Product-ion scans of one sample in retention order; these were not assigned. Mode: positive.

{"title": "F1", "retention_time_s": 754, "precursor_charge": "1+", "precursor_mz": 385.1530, "mzs": [83.0301,119.1390,120.1400,175.0220,224.9830,226.9371,231.0430,241.1420,275.0410,301.0051,331.1620], "intensities": [6,3,3,22,6,13,10,5,13,3,100]}

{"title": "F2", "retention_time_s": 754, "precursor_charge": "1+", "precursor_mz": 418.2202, "mzs": [119.0950,120.0480,121.0571,122.0660,133.0771,135.0850,136.1310,142.1070,345.0450], "intensities": [100,82,27,3,3,6,3,6,5]}

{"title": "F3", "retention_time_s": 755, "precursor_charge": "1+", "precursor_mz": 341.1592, "mzs": [54.9470,56.9990,73.0611,75.0790,80.9620,91.0240,99.0141,109.0491,133.1280,135.0350,160.9780,177.0420,191.0091,269.1060,281.2580,299.2601,323.2280,324.9420], "intensities": [17,5,94,5,6,80,100,6,5,5,6,14,4,5,5,4,12,33]}

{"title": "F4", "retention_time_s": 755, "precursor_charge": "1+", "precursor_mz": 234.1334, "mzs": [44.9651,54.9090,57.0000,70.9810,83.0800,95.0791,99.1240,100.9350,110.9680,121.9890,129.0860,147.1580,155.0210,172.9691,198.9770,205.9220,216.1560,217.0851], "intensities": [14,16,12,15,19,6,8,15,60,9,12,17,74,100,6,7,11,80]}

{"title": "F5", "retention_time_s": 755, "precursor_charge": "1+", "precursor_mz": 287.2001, "mzs": [68.9940,81.0060,83.0321,98.9930,109.1361,111.0891,125.0640,161.0720,161.8180,171.0000,174.9771,187.2010,200.9690,201.9310,213.1310,227.1300,241.1530,269.0800], "intensities": [42,24,21,100,23,42,22,22,24,20,20,23,24,25,27,28,31,70]}

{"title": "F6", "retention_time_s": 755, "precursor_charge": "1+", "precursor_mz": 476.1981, "mzs": [102.0180,123.1350,183.9601,202.1070,222.0961,222.8700,225.9640,227.0190,239.1580,240.0390,241.1090,285.0771,299.9850,301.8690,334.8420,372.1440,384.7130,412.3031], "intensities": [47,50,32,100,29,32,28,37,35,39,31,61,34,31,31,56,43,36]}

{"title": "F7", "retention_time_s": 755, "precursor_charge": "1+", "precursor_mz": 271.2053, "mzs": [54.9370,56.9231,69.0240,81.0670,85.0561,88.0630,95.0441,97.0770,109.1070,111.0690,121.0930,123.1001,135.0180,142.1201,197.1810,211.0760,229.0690,253.0251], "intensities": [42,71,59,64,38,70,82,47,74,39,57,38,42,88,54,61,100,60]}

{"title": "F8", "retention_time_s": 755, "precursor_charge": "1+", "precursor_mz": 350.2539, "mzs": [56.9670,71.0560,81.0341,99.0451,115.1130,117.0860,123.1281,133.0520,135.0571,142.9821,144.9520,148.0451,171.0650,202.1390,215.9361,218.1700,250.1790,332.0481], "intensities": [8,11,10,18,8,11,18,43,9,34,15,13,100,20,12,10,9,16]}

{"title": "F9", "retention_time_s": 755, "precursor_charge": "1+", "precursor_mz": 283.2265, "mzs": [54.9201,88.0991,119.0841,142.1111], "intensities": [13,37,6,100]}

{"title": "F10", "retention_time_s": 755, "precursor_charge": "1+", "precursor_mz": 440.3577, "mzs": [56.9910,58.9860,71.0560,84.9970,88.9731,104.0011,119.1210,120.0720,123.0581,133.1090,135.1381,164.0321,183.9970,227.0160,239.0660,275.3420,422.3181,423.3250], "intensities": [7,9,10,16,29,42,100,13,6,23,8,6,61,7,10,6,11,10]}

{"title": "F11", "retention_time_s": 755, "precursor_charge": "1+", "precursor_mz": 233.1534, "mzs": [56.9051,59.0350,69.0400,80.9800,95.0930,107.0270,109.0941,119.0890,121.1541,131.0290,133.1180,135.0020,159.0370,163.0810,173.0090,176.9650,190.9670,205.1800], "intensities": [100,55,26,36,31,44,31,27,42,44,38,39,37,39,37,58,37,26]}

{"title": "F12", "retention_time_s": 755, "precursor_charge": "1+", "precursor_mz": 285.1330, "mzs": [54.9790,56.9730,67.0261,69.0350,81.0170,84.0311,85.0820,88.0001,94.9460,99.0600,109.0670,119.1090,142.0410,143.1440,144.1620,159.8761,215.9460,268.9141], "intensities": [37,63,49,21,25,36,100,57,30,84,27,28,79,82,79,47,29,55]}

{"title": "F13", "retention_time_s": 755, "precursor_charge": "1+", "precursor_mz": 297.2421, "mzs": [54.9380,57.0101,68.9120,73.0191,81.0940,91.1191,99.0711,133.1111,134.1120,181.8770,226.0560,226.8470,227.1760,227.9810,263.0500,280.0970,282.1100,283.8931], "intensities": [6,12,6,6,9,6,9,70,100,7,11,7,15,17,5,7,9,6]}

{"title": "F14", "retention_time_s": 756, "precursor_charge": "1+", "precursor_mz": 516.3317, "mzs": [100.0621,102.1100,119.0741,135.0380,415.2331], "intensities": [3,100,27,4,4]}

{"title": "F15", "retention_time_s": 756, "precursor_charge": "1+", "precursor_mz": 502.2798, "mzs": [87.9970,119.0561,135.0470], "intensities": [100,23,4]}

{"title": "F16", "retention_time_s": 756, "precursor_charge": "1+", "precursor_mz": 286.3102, "mzs": [56.9240,67.0790,68.9951,83.0560,84.0610,85.0501,85.9601,95.0890,97.1000,109.1251,112.1391,135.0070,200.9991,218.9231,251.1390,268.2600,269.2451,269.9150], "intensities": [11,7,11,6,10,13,12,10,9,5,6,25,100,5,9,33,6,5]}

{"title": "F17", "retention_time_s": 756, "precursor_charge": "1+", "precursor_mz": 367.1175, "mzs": [56.8891,58.9710,84.9430,116.9681,119.1140,121.0041,123.0700,165.0470,202.9170,203.2250,226.0160,243.9310,255.2081,262.0280,265.0380,307.2231,321.0930,349.2511], "intensities": [11,10,11,10,7,9,12,11,22,14,30,100,7,9,7,20,10,12]}

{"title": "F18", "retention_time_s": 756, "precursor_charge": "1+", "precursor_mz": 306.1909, "mzs": [54.9061,68.9740,72.9871,93.0861,95.0361,98.1180,99.0300,112.0940,113.0770,123.1080,125.0210,163.9490,164.9380,198.9201,227.0640,260.2490,271.1081,288.1830], "intensities": [4,4,10,4,4,4,100,4,9,4,4,10,11,4,5,4,4,9]}

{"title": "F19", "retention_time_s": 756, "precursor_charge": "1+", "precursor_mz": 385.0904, "mzs": [71.0281,83.0090,91.0130,119.1011,120.0910,149.1230,166.9581,174.9731,223.0730,225.0760,226.0280,227.0560,231.0341,239.2030,241.0260,275.0740,301.0400,331.1530], "intensities": [3,8,3,5,3,3,3,25,4,6,4,13,12,4,5,14,4,100]}

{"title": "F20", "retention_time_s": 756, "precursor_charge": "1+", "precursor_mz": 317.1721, "mzs": [102.0090,109.1221,111.0031,135.0951,149.0150,159.0351,165.0830,169.0511,175.0571,197.0430,216.0331,217.1130,243.1640,257.9330,261.1670,270.9440,271.2940,299.2371], "intensities": [76,57,45,41,49,38,40,42,67,38,100,94,56,42,41,40,45,87]}

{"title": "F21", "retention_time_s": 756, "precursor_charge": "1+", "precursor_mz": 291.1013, "mzs": [56.9670,85.0681,98.9800,105.0771,121.0241,122.0411,123.0570,125.0380,135.0140,150.0060,177.0641,194.1931,196.7711,197.1820,198.0870,219.1390,232.1460,250.2180], "intensities": [15,9,9,12,100,68,29,9,8,8,10,8,10,28,60,8,9,11]}

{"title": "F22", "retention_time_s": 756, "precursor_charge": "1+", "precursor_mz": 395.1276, "mzs": [70.9780,85.0141,98.9321,104.9621,114.9690,119.0540,121.0250,125.1080,132.9211,164.8590,197.1280,224.9970,230.8800,301.1711,317.1100,334.8930,335.3700,377.4000], "intensities": [26,39,22,35,28,24,100,31,49,33,34,44,39,70,33,23,54,44]}

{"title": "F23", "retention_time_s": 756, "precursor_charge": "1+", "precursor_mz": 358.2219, "mzs": [54.9250,85.0351,98.9930,135.1591,161.0130,191.1010,225.0300,269.0730], "intensities": [7,4,100,8,16,82,5,15]}

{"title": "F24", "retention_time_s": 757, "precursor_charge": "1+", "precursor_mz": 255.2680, "mzs": [54.9900,56.9551,69.0981,81.0490,83.0330,95.0840,107.0860,111.0041,123.0861,135.0130,139.1121,149.1080,157.0611,181.0421,195.0271,199.1201,236.9370,237.3000], "intensities": [24,68,24,21,33,33,24,20,28,32,22,20,33,19,48,100,21,21]}

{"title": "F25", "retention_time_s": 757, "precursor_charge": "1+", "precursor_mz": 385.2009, "mzs": [73.0100,91.0821,119.1161,149.0670,166.9550,221.1140,224.9711,226.9841,239.0851,295.1140,298.9771], "intensities": [8,8,100,9,7,17,44,6,19,6,11]}

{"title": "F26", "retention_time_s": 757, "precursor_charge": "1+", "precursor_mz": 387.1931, "mzs": [82.9800,119.1011,120.1000,175.0141,223.1331,225.0120,225.9860,227.0470,231.0760,239.1150,241.0470,275.0470,331.1320], "intensities": [8,4,3,24,5,10,4,15,9,4,7,13,100]}

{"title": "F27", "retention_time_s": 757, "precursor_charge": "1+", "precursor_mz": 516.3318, "mzs": [85.0941,102.0711,103.0851,118.9891,120.0530,123.0770,135.0251,201.9770,216.0780,221.0981,224.9350,238.9710,285.3511,295.1290,385.2030,416.3500,419.0930,445.9450], "intensities": [11,100,28,34,13,8,6,5,3,7,9,5,4,3,3,6,3,7]}

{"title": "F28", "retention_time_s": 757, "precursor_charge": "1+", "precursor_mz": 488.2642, "mzs": [68.9290,74.0541,75.0940,91.0190,118.9950,120.0240,133.0101,135.0410,136.0990,393.3210,401.0370,415.2100,416.2981,419.1290], "intensities": [5,40,12,3,100,36,6,26,9,3,4,5,4,4]}

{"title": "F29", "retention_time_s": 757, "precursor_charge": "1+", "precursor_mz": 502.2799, "mzs": [71.0040,72.9860,89.1031,119.0510,120.0720,121.0731,123.1290,135.1071,148.9830,167.0870,281.1770,299.0551,345.0451,358.8700,383.2131,409.1560,415.1060,485.2280], "intensities": [9,9,69,58,11,100,16,14,21,15,9,58,13,10,10,66,17,9]}

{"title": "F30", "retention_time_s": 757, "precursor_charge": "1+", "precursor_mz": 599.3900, "mzs": [102.0470,123.1370,133.0210,166.1060,168.1230,184.1750,202.0250,216.1120,293.0551,298.1920,385.2471,385.8641,437.1520,440.3351,449.1670,499.3200,580.9611,581.5360], "intensities": [29,32,19,19,11,59,12,38,10,100,25,10,34,12,13,10,13,13]}

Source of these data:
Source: Homo sapiens
Mass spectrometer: Orbitrap Eclipse
Material: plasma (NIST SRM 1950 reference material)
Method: MS/MS in quadrupole linear ion trap
Dataset: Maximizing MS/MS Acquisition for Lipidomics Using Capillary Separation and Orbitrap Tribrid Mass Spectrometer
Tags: lipidomics, nanoLC, tribrid instrument
